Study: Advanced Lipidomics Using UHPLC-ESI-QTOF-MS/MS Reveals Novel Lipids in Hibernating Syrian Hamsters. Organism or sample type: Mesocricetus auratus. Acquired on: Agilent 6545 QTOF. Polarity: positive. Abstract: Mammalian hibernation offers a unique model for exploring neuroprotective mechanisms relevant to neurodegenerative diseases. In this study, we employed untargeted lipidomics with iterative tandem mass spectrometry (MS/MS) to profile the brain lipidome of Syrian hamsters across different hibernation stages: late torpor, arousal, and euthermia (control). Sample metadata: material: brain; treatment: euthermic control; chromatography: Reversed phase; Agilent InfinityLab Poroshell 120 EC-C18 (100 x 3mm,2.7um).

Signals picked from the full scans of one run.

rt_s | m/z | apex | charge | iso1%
41 | 327.080 | 1.1e5 | 1 | 13
41 | 287.087 | 5.2e3 | - | -
42 | 305.098 | 6.8e4 | - | -
42 | 384.115 | 1.9e4 | - | -
42 | 343.054 | 6.9e3 | - | -
42 | 277.105 | 5.6e3 | - | -
43 | 148.061 | 2.1e5 | 1 | 5
43 | 130.050 | 1.8e5 | 1 | 4
43 | 102.055 | 9.6e4 | 1 | 4
43 | 291.130 | 2.6e4 | - | -
43 | 310.113 | 2.3e4 | - | -
43 | 292.103 | 2.0e4 | - | -
43 | 134.045 | 9.4e3 | - | -
43 | 241.081 | 6.5e3 | - | -
44 | 132.077 | 1.1e6 | 1 | 4
44 | 162.113 | 2.3e5 | 1 | 6
44 | 608.385 | 2.6e4 | - | -
44 | 652.411 | 2.3e4 | 1 | 28
44 | 696.437 | 1.9e4 | 1 | 32
44 | 740.463 | 1.4e4 | 1 | 35
44 | 784.490 | 9.2e3 | - | -
44 | 160.133 | 9.1e3 | - | -
44 | 146.118 | 8.3e3 | - | -
45 | 104.108 | 7.3e6 | 1 | 5
45 | 134.118 | 7.2e4 | 1 | 6
45 | 541.262 | 4.3e4 | 1 | 22
45 | 170.033 | 4.1e4 | 1 | 4
45 | 497.236 | 3.9e4 | 1 | 19
45 | 126.022 | 3.8e4 | - | -
45 | 585.289 | 3.8e4 | 1 | 27
45 | 629.315 | 3.3e4 | 1 | 29
45 | 136.048 | 2.7e4 | - | -
45 | 673.341 | 2.5e4 | 1 | 27
45 | 564.359 | 2.2e4 | - | -
45 | 520.333 | 2.2e4 | 1 | 28
45 | 154.059 | 2.1e4 | - | -
45 | 307.044 | 2.0e4 | 1 | 11
45 | 476.307 | 1.9e4 | 1 | 25
45 | 717.367 | 1.6e4 | 1 | 28
45 | 432.281 | 1.5e4 | 1 | 20
45 | 114.067 | 1.3e4 | 1 | 4
45 | 761.393 | 1.1e4 | - | -
45 | 176.041 | 1.1e4 | - | -
45 | 102.092 | 1.1e4 | - | -
45 | 169.986 | 8.8e3 | - | -
45 | 185.960 | 7.9e3 | - | -
45 | 191.041 | 6.8e3 | - | -
45 | 147.076 | 6.4e3 | - | -
45 | 805.419 | 5.2e3 | - | -
45 | 291.070 | 5.1e3 | - | -
46 | 137.046 | 1.1e5 | 1 | 5
46 | 453.210 | 3.4e4 | 1 | 21
46 | 409.184 | 3.3e4 | - | -
46 | 221.186 | 2.8e4 | 1 | 12
46 | 365.158 | 2.2e4 | - | -
46 | 207.206 | 1.6e4 | 1 | 12
46 | 321.131 | 1.1e4 | - | -
46 | 388.254 | 1.0e4 | 1 | 19
46 | 207.015 | 8.5e3 | - | -
46 | 116.071 | 6.8e3 | 1 | 8
46 | 222.988 | 6.6e3 | - | -
46 | 201.934 | 6.5e3 | - | -
46 | 300.946 | 5.5e3 | - | -
47 | 123.055 | 4.4e4 | 1 | 6
47 | 253.209 | 8.5e3 | - | -
47 | 156.042 | 7.1e3 | 1 | 6
47 | 212.958 | 6.4e3 | - | -
47 | 175.002 | 5.8e3 | - | -
49 | 120.081 | 2.1e4 | 1 | 10
49 | 150.055 | 8.6e3 | - | -
49 | 166.086 | 7.1e3 | 1 | 16
53 | 316.212 | 1.3e4 | 1 | 22
54 | 184.073 | 3.4e4 | 1 | 6
54 | 148.097 | 7.7e3 | 1 | 11
55 | 118.087 | 4.3e5 | - | -
56 | 175.119 | 7.0e4 | 1 | 7
60 | 227.175 | 9.1e3 | - | -
63 | 156.077 | 1.3e4 | - | -
64 | 110.071 | 1.2e4 | 1 | 7
66 | 473.266 | 1.1e6 | 1 | 26
66 | 415.212 | 1.5e5 | 1 | 23
66 | 432.238 | 6.5e4 | 1 | 26
66 | 119.090 | 2.6e4 | - | -
66 | 489.296 | 7.2e3 | 1 | 29
77 | 222.112 | 3.6e4 | - | -
81 | 224.128 | 7.2e4 | 1 | 14
87 | 453.343 | 7.3e3 | - | -
91 | 244.263 | 9.4e3 | 1 | 16
97 | 149.023 | 8.4e3 | 1 | 8
99 | 223.116 | 5.5e3 | - | -
100 | 372.311 | 1.1e4 | 1 | 29
101 | 304.287 | 1.6e4 | 1 | 17
101 | 570.282 | 1.5e4 | 1 | 30
106 | 431.348 | 1.2e4 | 1 | 26
106 | 355.284 | 7.2e3 | 1 | 26
107 | 194.118 | 8.1e3 | - | -
111 | 340.259 | 1.2e4 | - | -
113 | 128.107 | 6.6e3 | - | -
119 | 568.339 | 1.3e4 | 1 | 30
120 | 494.324 | 1.7e4 | 1 | 27
123 | 544.340 | 2.1e4 | 1 | 33
123 | 448.342 | 1.7e4 | 1 | 31
125 | 526.293 | 2.2e4 | 1 | 31
127 | 288.290 | 1.1e5 | 1 | 16
128 | 568.340 | 7.7e4 | 1 | 27
129 | 502.293 | 1.4e4 | 1 | 29
132 | 544.340 | 1.4e5 | 1 | 27
132 | 566.322 | 6.1e3 | 1 | 39
133 | 526.293 | 1.5e5 | 1 | 26
133 | 548.274 | 2.2e4 | 1 | 28
133 | 570.256 | 7.9e3 | 1 | 36
135 | 520.339 | 1.6e4 | 1 | 32
137 | 502.293 | 9.6e4 | 1 | 26
137 | 524.275 | 1.6e4 | 1 | 24
137 | 524.295 | 1.2e4 | 1 | 27
137 | 546.259 | 7.2e3 | 1 | 26
146 | 400.342 | 4.7e4 | 1 | 25
146 | 922.010 | 4.1e4 | - | -
147 | 496.340 | 1.3e5 | 1 | 21
147 | 518.322 | 6.9e3 | 1 | 32
147 | 332.318 | 6.4e3 | - | -
149 | 923.012 | 7.7e3 | 1 | 18
152 | 288.290 | 1.3e5 | 1 | 16
153 | 454.293 | 6.1e3 | 1 | 27
154 | 300.289 | 7.7e3 | 1 | 21
157 | 426.358 | 5.2e4 | 1 | 26
158 | 496.341 | 1.2e6 | 1 | 23
158 | 522.356 | 1.4e5 | 1 | 27
158 | 554.393 | 9.6e4 | 1 | 26
158 | 518.322 | 7.2e4 | 1 | 21
158 | 104.107 | 1.6e4 | 1 | 6
158 | 580.408 | 9.0e3 | 1 | 30
158 | 544.338 | 8.3e3 | 1 | 31
158 | 600.324 | 5.6e3 | 1 | 26
161 | 528.308 | 8.6e3 | 1 | 28
162 | 325.235 | 5.7e3 | 1 | 25
163 | 480.308 | 1.7e4 | 1 | 27
164 | 454.293 | 4.9e4 | 1 | 21
164 | 476.274 | 8.5e3 | 1 | 22
168 | 522.357 | 6.7e5 | 1 | 26
168 | 544.338 | 3.2e4 | 1 | 26
168 | 580.408 | 2.3e4 | 1 | 28
168 | 104.107 | 1.8e4 | 1 | 5
169 | 406.342 | 1.1e4 | 1 | 25
169 | 348.289 | 1.0e4 | 1 | 28
171 | 572.371 | 8.1e3 | 1 | 30
174 | 480.309 | 1.3e5 | 1 | 21
174 | 502.290 | 2.0e4 | 1 | 25
174 | 524.272 | 8.8e3 | 1 | 24
176 | 530.324 | 2.1e4 | 1 | 31
176 | 526.314 | 7.2e3 | 1 | 26
179 | 425.266 | 7.8e3 | 1 | 30
179 | 420.311 | 5.6e3 | 1 | 30
182 | 316.321 | 4.3e4 | 1 | 21
185 | 467.384 | 6.6e3 | - | -
185 | 409.330 | 6.4e3 | 1 | 24
185 | 401.266 | 6.0e3 | 1 | 29
186 | 438.298 | 2.9e4 | 1 | 25
186 | 460.280 | 5.7e3 | - | -
192 | 300.289 | 1.7e4 | 1 | 21
193 | 464.358 | 7.1e3 | - | -
195 | 464.314 | 9.7e4 | 1 | 22
195 | 486.295 | 1.5e4 | 1 | 30
195 | 508.277 | 8.8e3 | 1 | 21
198 | 428.374 | 3.6e4 | 1 | 27
198 | 524.371 | 2.3e4 | 1 | 28
198 | 430.389 | 5.9e3 | 1 | 32
199 | 402.357 | 5.9e3 | 1 | 30
203 | 326.305 | 2.5e4 | 1 | 23
203 | 384.358 | 1.3e4 | 1 | 24
203 | 482.324 | 9.9e3 | 1 | 31
205 | 454.389 | 1.1e4 | 1 | 30
206 | 353.266 | 1.1e4 | 1 | 21
207 | 316.321 | 5.1e4 | 1 | 21
209 | 524.372 | 2.0e5 | 1 | 24
209 | 546.353 | 9.2e3 | 1 | 29
209 | 104.107 | 8.3e3 | - | -
213 | 142.123 | 6.6e3 | - | -
214 | 482.324 | 8.7e4 | 1 | 21
214 | 353.267 | 7.6e4 | 1 | 21
214 | 331.284 | 2.5e4 | 1 | 20
214 | 504.306 | 1.5e4 | 1 | 28
214 | 727.601 | 1.2e4 | 1 | 46
214 | 313.274 | 8.9e3 | 1 | 18
214 | 526.288 | 8.5e3 | 1 | 21
214 | 683.543 | 8.1e3 | 1 | 44
214 | 369.240 | 7.7e3 | 1 | 24
214 | 691.529 | 5.6e3 | 1 | 33
214 | 348.311 | 5.3e3 | 1 | 24
215 | 550.387 | 2.8e4 | 1 | 28
220 | 508.340 | 1.3e4 | 1 | 29
223 | 379.282 | 6.1e3 | 1 | 27
235 | 466.329 | 3.0e4 | 1 | 26
235 | 488.311 | 6.1e3 | 1 | 25
237 | 444.379 | 2.4e4 | 1 | 27
251 | 363.287 | 6.6e3 | 1 | 32
253 | 381.297 | 2.6e4 | 1 | 22
253 | 739.605 | 6.7e3 | 1 | 42
259 | 497.395 | 5.4e3 | 1 | 36
260 | 341.305 | 1.1e4 | 1 | 22
260 | 783.663 | 5.3e3 | 1 | 44
261 | 381.298 | 9.6e4 | 1 | 22
261 | 391.284 | 3.7e4 | 1 | 27
261 | 359.316 | 3.7e4 | 1 | 23
261 | 449.338 | 1.8e4 | 1 | 26
261 | 376.342 | 1.4e4 | - | -
261 | 739.606 | 1.1e4 | 1 | 47
261 | 149.023 | 1.0e4 | 1 | 10
261 | 397.271 | 7.9e3 | 1 | 28
261 | 128.954 | 6.9e3 | - | -
261 | 805.539 | 5.9e3 | 1 | 52
266 | 371.316 | 2.0e4 | 1 | 23
282 | 369.428 | 7.5e3 | 1 | 16
285 | 368.425 | 2.5e4 | - | -
300 | 338.342 | 8.8e3 | 1 | 26
303 | 1065.041 | 6.4e3 | 2 | 113
303 | 1087.024 | 5.4e3 | 2 | 116
303 | 657.235 | 5.1e3 | 1 | 32
332 | 657.235 | 1.2e4 | 1 | 28
332 | 941.475 | 6.5e3 | 2 | 87
332 | 952.466 | 5.3e3 | 2 | 86
349 | 429.373 | 2.4e4 | 1 | 34
356 | 675.543 | 6.2e3 | 1 | 44
362 | 599.503 | 3.1e4 | 1 | 40
362 | 881.515 | 1.2e4 | 1 | 51
362 | 859.533 | 9.7e3 | 1 | 58
363 | 903.496 | 6.5e3 | 1 | 52
370 | 625.519 | 2.4e4 | 1 | 42
370 | 878.569 | 1.4e4 | 1 | 51
370 | 885.548 | 1.1e4 | 1 | 48
370 | 907.530 | 1.1e4 | 1 | 48
370 | 929.512 | 5.5e3 | 1 | 50
375 | 589.462 | 9.4e4 | 1 | 32
375 | 531.408 | 2.1e4 | 1 | 36
375 | 599.503 | 6.3e3 | 1 | 46
379 | 836.523 | 1.6e4 | 1 | 48
379 | 804.553 | 6.8e3 | 1 | 48
382 | 834.527 | 8.0e3 | 1 | 55
384 | 854.569 | 2.1e4 | 1 | 57
393 | 780.553 | 9.5e3 | 1 | 52
394 | 812.523 | 1.0e4 | 1 | 41
398 | 728.603 | 1.6e4 | 1 | 46
398 | 830.569 | 1.3e4 | 1 | 52
398 | 750.585 | 6.8e3 | 1 | 46
403 | 738.507 | 8.2e3 | 1 | 49
408 | 788.522 | 6.0e3 | 1 | 51
413 | 806.569 | 8.7e3 | 1 | 48
418 | 577.519 | 5.5e3 | 1 | 50
433 | 640.587 | 1.5e4 | 1 | 42
434 | 725.557 | 8.7e3 | 1 | 42
435 | 443.305 | 1.0e4 | - | -
435 | 395.305 | 1.0e4 | - | -
435 | 409.321 | 9.8e3 | 1 | 24
435 | 429.289 | 9.5e3 | 1 | 28
435 | 423.336 | 8.0e3 | 1 | 28
435 | 457.321 | 7.0e3 | - | -
436 | 703.576 | 2.6e5 | 1 | 38
436 | 627.535 | 8.9e4 | 1 | 42
436 | 887.564 | 2.7e4 | 1 | 52
436 | 931.528 | 1.2e4 | 1 | 49
436 | 369.351 | 1.2e4 | - | -
436 | 904.590 | 6.2e3 | 1 | 57
436 | 945.617 | 6.0e3 | 1 | 57
436 | 856.585 | 5.8e3 | 1 | 53
437 | 577.519 | 3.3e4 | 1 | 37
437 | 909.546 | 3.0e4 | 1 | 44
437 | 656.539 | 6.5e3 | 1 | 42
437 | 598.486 | 5.8e3 | 1 | 45
437 | 756.553 | 5.6e3 | 1 | 47
438 | 771.515 | 7.3e3 | 1 | 48
439 | 706.539 | 1.6e5 | 1 | 36
441 | 764.590 | 2.3e4 | 1 | 39
443 | 836.544 | 1.2e5 | 1 | 46
443 | 894.597 | 6.4e3 | 1 | 51
444 | 880.507 | 1.6e4 | 1 | 49
444 | 902.489 | 8.9e3 | 1 | 48
445 | 858.525 | 3.1e4 | 1 | 50
445 | 536.503 | 5.6e3 | 1 | 38
445 | 882.600 | 5.1e3 | 1 | 51
446 | 594.557 | 3.2e4 | 1 | 42
446 | 758.625 | 6.4e3 | 1 | 42
447 | 864.624 | 5.0e5 | 1 | 48
448 | 806.572 | 1.3e6 | 1 | 49
448 | 828.552 | 6.6e4 | 1 | 47
449 | 762.528 | 2.2e4 | 1 | 43
449 | 838.551 | 1.5e4 | 1 | 24
449 | 784.509 | 5.9e3 | 1 | 43
453 | 729.591 | 1.2e5 | 1 | 40
453 | 751.572 | 1.1e4 | 1 | 42
454 | 627.534 | 5.8e3 | 1 | 43
455 | 732.556 | 7.1e5 | 1 | 46
455 | 790.608 | 2.2e5 | 1 | 40
455 | 754.536 | 3.4e4 | 1 | 41
460 | 832.586 | 2.3e5 | 1 | 48
460 | 890.639 | 8.3e4 | 1 | 52
460 | 788.544 | 5.4e4 | 1 | 41
460 | 840.554 | 2.5e4 | 1 | 47
460 | 854.567 | 1.5e4 | 1 | 56
460 | 810.525 | 1.4e4 | 1 | 43
460 | 862.538 | 5.9e3 | 1 | 54
461 | 764.524 | 2.7e5 | 1 | 41
461 | 786.505 | 4.3e4 | 1 | 45
461 | 822.575 | 2.6e4 | 1 | 51
461 | 808.486 | 1.6e4 | 1 | 44
466 | 748.569 | 1.1e4 | 1 | 51
466 | 785.643 | 6.1e3 | 1 | 26
468 | 782.572 | 2.2e6 | 1 | 46
468 | 840.625 | 7.1e5 | 1 | 50
468 | 804.552 | 1.4e5 | 1 | 44
468 | 820.525 | 6.6e3 | 1 | 53
468 | 886.554 | 5.6e3 | 1 | 53
472 | 834.506 | 8.3e3 | 1 | 53
473 | 790.540 | 1.5e5 | 1 | 42
473 | 812.527 | 2.4e4 | 1 | 48
473 | 848.591 | 1.1e4 | 1 | 57
476 | 522.597 | 6.1e3 | 1 | 42
476 | 821.581 | 5.6e3 | - | -
477 | 445.369 | 5.6e3 | 1 | 29
480 | 808.587 | 3.6e5 | 1 | 45
480 | 866.639 | 7.6e4 | 1 | 51
480 | 830.566 | 1.7e4 | 1 | 50
481 | 758.571 | 5.4e5 | 1 | 43
481 | 740.523 | 1.4e5 | 1 | 40
481 | 816.623 | 1.2e5 | 1 | 45
481 | 747.565 | 3.0e4 | 1 | 42
481 | 780.551 | 2.6e4 | 1 | 45
481 | 762.506 | 2.2e4 | 1 | 43
481 | 716.522 | 1.7e4 | 1 | 44
481 | 784.487 | 9.6e3 | 1 | 39
482 | 798.575 | 9.2e3 | 1 | 48
482 | 706.538 | 5.3e3 | 1 | 43
485 | 717.590 | 5.5e3 | 1 | 39
491 | 720.554 | 2.0e4 | 1 | 46
492 | 881.564 | 8.0e3 | 1 | 59
494 | 824.591 | 1.0e4 | 1 | 52
494 | 842.638 | 5.2e3 | 1 | 52
495 | 766.539 | 2.0e5 | 1 | 43
495 | 784.585 | 4.2e4 | 1 | 45
495 | 789.528 | 1.5e4 | - | -
495 | 810.504 | 1.5e4 | 1 | 47
496 | 797.580 | 7.6e3 | 1 | 50
500 | 820.585 | 6.8e3 | 1 | 49
507 | 746.570 | 6.8e4 | 1 | 40
510 | 742.538 | 1.0e4 | 1 | 44
512 | 804.622 | 6.9e3 | 1 | 46
513 | 748.529 | 2.4e5 | 1 | 40
513 | 806.580 | 2.1e4 | 1 | 43
513 | 792.491 | 1.6e4 | 1 | 48
514 | 808.585 | 4.2e4 | 1 | 43
514 | 784.585 | 3.8e4 | 1 | 44
514 | 770.510 | 3.8e4 | 1 | 46
514 | 842.638 | 7.3e3 | 1 | 49
514 | 866.638 | 7.0e3 | 1 | 59
515 | 792.589 | 6.2e3 | 1 | 44
520 | 605.550 | 5.3e3 | 1 | 42
523 | 772.585 | 8.2e3 | 1 | 47
525 | 796.584 | 1.3e4 | 1 | 51
525 | 718.574 | 1.0e4 | 1 | 44
526 | 796.525 | 3.2e4 | 1 | 48
526 | 774.544 | 2.0e5 | 1 | 44
526 | 832.596 | 1.9e4 | 1 | 45
526 | 818.507 | 1.4e4 | 1 | 50
527 | 766.580 | 5.9e4 | 1 | 42
527 | 802.651 | 2.1e4 | 1 | 51
528 | 744.598 | 2.2e4 | 1 | 46
528 | 726.587 | 1.6e4 | 1 | 47
530 | 766.538 | 1.1e4 | 1 | 48
533 | 750.543 | 1.5e4 | 1 | 46
533 | 792.590 | 5.7e3 | 1 | 54
535 | 668.619 | 1.6e4 | 1 | 45
537 | 538.519 | 7.3e3 | 1 | 41
538 | 596.573 | 4.8e4 | 1 | 38
538 | 768.491 | 9.5e3 | 1 | 50
538 | 560.501 | 6.8e3 | 1 | 36
539 | 724.528 | 1.3e5 | 1 | 40
539 | 746.510 | 2.2e4 | 1 | 43
540 | 700.527 | 1.3e4 | 1 | 44
541 | 782.580 | 9.5e3 | 1 | 47
542 | 768.590 | 2.0e4 | 1 | 51
545 | 789.659 | 9.1e3 | 1 | 48
545 | 776.559 | 8.5e3 | 1 | 60
546 | 731.608 | 1.2e6 | 1 | 45
546 | 753.589 | 1.4e5 | 1 | 41
546 | 784.585 | 1.9e4 | 1 | 45
546 | 792.554 | 8.3e3 | 1 | 42
547 | 842.638 | 8.0e3 | 1 | 48
547 | 104.107 | 5.2e3 | - | -
550 | 734.572 | 4.1e6 | 1 | 43
550 | 1468.131 | 1.9e4 | 1 | 86
550 | 838.555 | 1.4e4 | 1 | 50
551 | 792.625 | 1.5e6 | 1 | 44
551 | 756.553 | 3.1e5 | 1 | 38
551 | 841.529 | 6.5e3 | 1 | 51
551 | 864.549 | 6.2e3 | 1 | 46
552 | 772.526 | 8.3e4 | 1 | 43
552 | 1484.104 | 1.0e4 | 1 | 98
553 | 750.545 | 3.9e5 | 1 | 42
553 | 810.602 | 1.4e5 | 1 | 45
553 | 832.582 | 1.1e4 | 1 | 47
554 | 868.654 | 4.7e4 | 1 | 52
